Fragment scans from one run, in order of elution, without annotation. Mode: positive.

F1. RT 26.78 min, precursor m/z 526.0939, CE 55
118.9588 90
126.1330 96
192.0742 82
230.7836 90
256.1121 87
268.7620 100
327.2413 85
364.1544 88

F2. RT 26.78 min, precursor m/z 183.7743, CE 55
50.4108 65
54.0097 69
55.1125 88
62.7782 75
73.5694 69
75.9377 73
76.2209 76
77.5468 88
95.7808 72
108.6685 88
113.8064 83
159.7993 85
165.3909 90
167.4460 100

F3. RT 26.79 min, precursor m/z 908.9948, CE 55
89.8849 64
258.9577 76
481.7650 100
565.8168 80

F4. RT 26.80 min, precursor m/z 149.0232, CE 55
55.7102 67
73.8813 83
130.4863 100

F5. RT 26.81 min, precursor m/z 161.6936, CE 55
59.9061 62
63.9056 80
79.9101 82
133.0988 100
141.0429 81

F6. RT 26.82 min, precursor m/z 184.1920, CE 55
62.9258 83
75.4054 86
77.5903 94
99.7883 91
166.0106 100

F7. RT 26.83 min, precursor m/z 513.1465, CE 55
63.3249 77
65.1430 81
74.0200 84
82.4653 80
129.7095 94
159.1884 80
190.5747 91
201.8061 82
230.4204 100

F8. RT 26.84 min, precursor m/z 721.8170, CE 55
122.8728 68
211.8694 76
426.9632 74
436.4582 84
449.1292 73
464.0929 76
504.7204 69
661.3596 100
703.9381 87

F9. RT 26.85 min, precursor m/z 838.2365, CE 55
64.8834 75
91.0393 82
120.9442 78
149.8773 88
187.2382 80
188.1381 94
243.9298 89
504.5039 80
693.3242 100

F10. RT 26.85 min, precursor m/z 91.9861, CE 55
63.7645 87
68.1367 100
69.2613 94

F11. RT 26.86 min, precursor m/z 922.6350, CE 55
92.0015 94
213.2367 100
226.7367 94
243.7789 99
389.3684 92

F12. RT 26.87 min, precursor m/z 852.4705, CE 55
89.8673 99
135.4039 100
218.7755 99

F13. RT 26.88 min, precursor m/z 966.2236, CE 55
104.9624 86
269.2125 81
286.8700 100
429.9681 90
462.6809 88
509.9690 90
586.9144 87
944.7288 98

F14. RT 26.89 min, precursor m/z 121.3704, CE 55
60.6998 77
73.6733 81
75.8103 77
98.7512 100

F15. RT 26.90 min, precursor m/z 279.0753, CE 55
52.9476 94
54.4292 82
61.1403 92
61.2499 89
184.3091 96
215.7478 100

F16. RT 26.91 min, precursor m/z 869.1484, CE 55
85.0577 77
137.0987 80
173.9726 100
253.9136 79
301.0536 85
398.8914 86

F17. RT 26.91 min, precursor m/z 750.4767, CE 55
55.9777 69
390.1132 83
441.8700 92
693.0411 100

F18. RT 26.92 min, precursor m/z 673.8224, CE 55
152.0849 90
192.8995 80
327.3060 100
373.3512 93

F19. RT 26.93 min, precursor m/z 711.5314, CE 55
65.9326 65
77.1950 73
105.1081 76
112.4597 71
130.6702 90
221.5709 100
423.4592 92

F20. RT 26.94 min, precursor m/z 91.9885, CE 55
56.5764 83
61.3453 100
70.6886 83
83.0233 92

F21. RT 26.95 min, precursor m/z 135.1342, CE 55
52.4528 72
59.3055 85
61.8478 97
72.7224 91
76.8064 99
105.5885 100
105.6596 93
110.3606 86

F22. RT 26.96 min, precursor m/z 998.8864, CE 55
73.0334 81
109.1307 84
123.8657 89
151.0778 89
201.8324 100
217.2013 93
245.2506 91
851.8582 97

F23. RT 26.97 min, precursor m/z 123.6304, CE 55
59.2691 100
83.5172 88
112.2586 91

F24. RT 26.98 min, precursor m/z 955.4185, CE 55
85.6337 92
174.9373 86
317.4462 89
410.2784 98
720.7747 100

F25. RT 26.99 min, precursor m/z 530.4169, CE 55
81.6915 77
89.7735 84
117.8020 74
211.6945 95
403.1792 100
507.1516 88

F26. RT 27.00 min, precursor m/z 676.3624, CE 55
54.4863 80
61.0177 74
70.0587 79
79.6398 83
84.4345 76
89.3022 100

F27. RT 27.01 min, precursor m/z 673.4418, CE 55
150.9512 88
182.9872 99
247.9128 92
249.9272 100
250.1311 94
470.5594 96

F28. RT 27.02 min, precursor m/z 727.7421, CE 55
66.3505 72
68.1865 77
102.0344 86
123.8192 94
132.5936 97
133.2558 83
141.5515 100
198.4212 98
329.5571 87
392.6375 94
521.2476 97
654.0966 92

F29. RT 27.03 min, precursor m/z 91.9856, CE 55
50.4601 73
50.7863 78
62.2276 95
67.4513 79
72.3827 100
87.1320 94

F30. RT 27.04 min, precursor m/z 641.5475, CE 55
63.0931 73
124.8871 79
182.1520 79
233.0703 80
418.3329 100
460.7534 84

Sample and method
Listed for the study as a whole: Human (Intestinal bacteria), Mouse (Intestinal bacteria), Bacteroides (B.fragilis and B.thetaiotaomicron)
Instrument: Thermo Q-Exactive HF
Sample: method: Fmoc-derivatization-LC-HRMS; treatment: 13C-labelled inulin tracer; material: culture medium supernatant; time: 24 h
Title: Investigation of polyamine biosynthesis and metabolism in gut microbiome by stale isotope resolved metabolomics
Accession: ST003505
